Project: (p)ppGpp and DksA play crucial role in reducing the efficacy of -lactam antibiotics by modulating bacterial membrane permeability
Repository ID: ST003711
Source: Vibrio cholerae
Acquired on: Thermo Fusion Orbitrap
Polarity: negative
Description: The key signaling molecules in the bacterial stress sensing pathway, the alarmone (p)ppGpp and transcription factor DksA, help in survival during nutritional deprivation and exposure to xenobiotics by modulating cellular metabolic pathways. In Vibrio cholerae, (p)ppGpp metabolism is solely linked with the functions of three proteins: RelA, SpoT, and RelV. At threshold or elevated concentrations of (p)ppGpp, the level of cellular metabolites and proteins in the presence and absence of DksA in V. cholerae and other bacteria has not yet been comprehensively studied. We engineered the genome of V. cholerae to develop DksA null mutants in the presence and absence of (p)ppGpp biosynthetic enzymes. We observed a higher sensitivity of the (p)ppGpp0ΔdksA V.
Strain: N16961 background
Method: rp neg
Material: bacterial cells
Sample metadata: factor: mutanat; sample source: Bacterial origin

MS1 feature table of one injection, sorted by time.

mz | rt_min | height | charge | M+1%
222.950 | 5.24 | 4.5e3 | - | -
113.926 | 5.24 | 3.5e3 | - | -
375.844 | 5.24 | 3.1e3 | - | -
750.211 | 5.27 | 2.9e4 | 1 | 26
140.986 | 5.27 | 1.6e4 | - | -
90.992 | 5.27 | 1.5e4 | - | -
772.193 | 5.27 | 9.5e3 | - | -
136.863 | 5.27 | 7.9e3 | - | -
145.942 | 5.27 | 4.5e3 | - | -
565.048 | 5.27 | 4.3e3 | - | -
365.884 | 5.27 | 4.3e3 | - | -
257.955 | 5.27 | 3.2e3 | - | -
430.929 | 5.27 | 3.0e3 | - | -
191.946 | 5.30 | 3.7e4 | - | -
373.173 | 5.30 | 9.4e3 | - | -
443.866 | 5.30 | 9.1e3 | - | -
306.924 | 5.30 | 4.7e3 | - | -
169.834 | 5.30 | 4.0e3 | - | -
128.878 | 5.30 | 3.8e3 | - | -
223.963 | 5.30 | 3.7e3 | - | -
297.901 | 5.30 | 3.6e3 | - | -
91.013 | 5.33 | 1.2e4 | - | -
403.556 | 5.33 | 8.0e3 | - | -
167.032 | 5.33 | 7.8e3 | - | -
184.916 | 5.33 | 6.1e3 | - | -
88.012 | 5.33 | 5.2e3 | - | -
244.986 | 5.33 | 4.3e3 | - | -
263.956 | 5.33 | 4.0e3 | - | -
191.931 | 5.33 | 3.9e3 | - | -
433.837 | 5.33 | 3.8e3 | - | -
334.998 | 5.33 | 3.1e3 | - | -
267.010 | 5.33 | 3.0e3 | - | -
412.899 | 5.33 | 2.8e3 | - | -
276.055 | 5.36 | 1.4e4 | - | -
196.011 | 5.36 | 8.2e3 | - | -
139.040 | 5.36 | 5.7e3 | - | -
201.889 | 5.36 | 5.4e3 | - | -
271.835 | 5.36 | 4.2e3 | - | -
123.946 | 5.36 | 4.1e3 | - | -
237.908 | 5.36 | 3.9e3 | - | -
242.888 | 5.36 | 3.8e3 | - | -
430.012 | 5.36 | 3.7e3 | - | -
272.981 | 5.36 | 3.3e3 | - | -
349.912 | 5.36 | 2.9e3 | - | -
157.051 | 5.39 | 1.1e4 | - | -
365.889 | 5.39 | 4.2e3 | - | -
151.040 | 5.39 | 4.0e3 | - | -
101.934 | 5.39 | 3.7e3 | - | -
385.874 | 5.39 | 3.6e3 | - | -
134.047 | 5.42 | 3.1e4 | - | -
73.029 | 5.42 | 4.3e3 | - | -
199.805 | 5.42 | 4.2e3 | - | -
285.001 | 5.42 | 3.7e3 | - | -
185.046 | 5.42 | 3.7e3 | - | -
229.156 | 5.45 | 3.2e4 | - | -
227.104 | 5.45 | 1.7e4 | - | -
113.061 | 5.45 | 6.4e3 | - | -
313.881 | 5.45 | 3.5e3 | - | -
146.944 | 5.45 | 3.2e3 | - | -
90.993 | 5.48 | 1.7e4 | - | -
384.042 | 5.48 | 6.5e3 | - | -
169.051 | 5.48 | 3.8e3 | - | -
127.001 | 5.48 | 3.6e3 | - | -
187.934 | 5.48 | 3.4e3 | - | -
243.947 | 5.48 | 3.4e3 | - | -
417.900 | 5.48 | 3.0e3 | - | -
181.072 | 5.48 | 2.9e3 | - | -
323.900 | 5.48 | 2.9e3 | - | -
136.863 | 5.51 | 8.7e3 | - | -
387.189 | 5.51 | 7.5e3 | - | -
162.940 | 5.51 | 4.8e3 | - | -
269.838 | 5.51 | 3.6e3 | - | -
201.113 | 5.51 | 3.0e3 | - | -
271.167 | 5.54 | 2.1e4 | - | -
748.195 | 5.54 | 1.9e4 | - | -
193.035 | 5.54 | 5.5e3 | - | -
169.834 | 5.54 | 4.1e3 | - | -
297.901 | 5.54 | 4.0e3 | - | -
203.886 | 5.54 | 3.1e3 | - | -
547.565 | 5.57 | 2.9e4 | 2 | 33
558.055 | 5.57 | 1.5e4 | - | -
316.152 | 5.57 | 1.3e4 | - | -
346.162 | 5.57 | 1.3e4 | - | -
328.188 | 5.57 | 5.9e3 | - | -
119.907 | 5.57 | 5.0e3 | - | -
169.087 | 5.57 | 4.6e3 | - | -
199.887 | 5.57 | 4.4e3 | - | -
159.982 | 5.57 | 3.9e3 | - | -
147.970 | 5.57 | 3.9e3 | - | -
112.971 | 5.57 | 2.8e3 | - | -
194.989 | 5.60 | 1.8e4 | - | -
124.040 | 5.60 | 4.5e3 | - | -
307.896 | 5.60 | 3.7e3 | - | -
125.024 | 5.60 | 3.3e3 | - | -
168.949 | 5.60 | 3.1e3 | - | -
393.850 | 5.60 | 2.8e3 | - | -
359.078 | 5.63 | 3.3e4 | - | -
183.030 | 5.63 | 2.7e4 | - | -
249.002 | 5.63 | 1.9e4 | - | -
196.005 | 5.63 | 5.7e3 | - | -
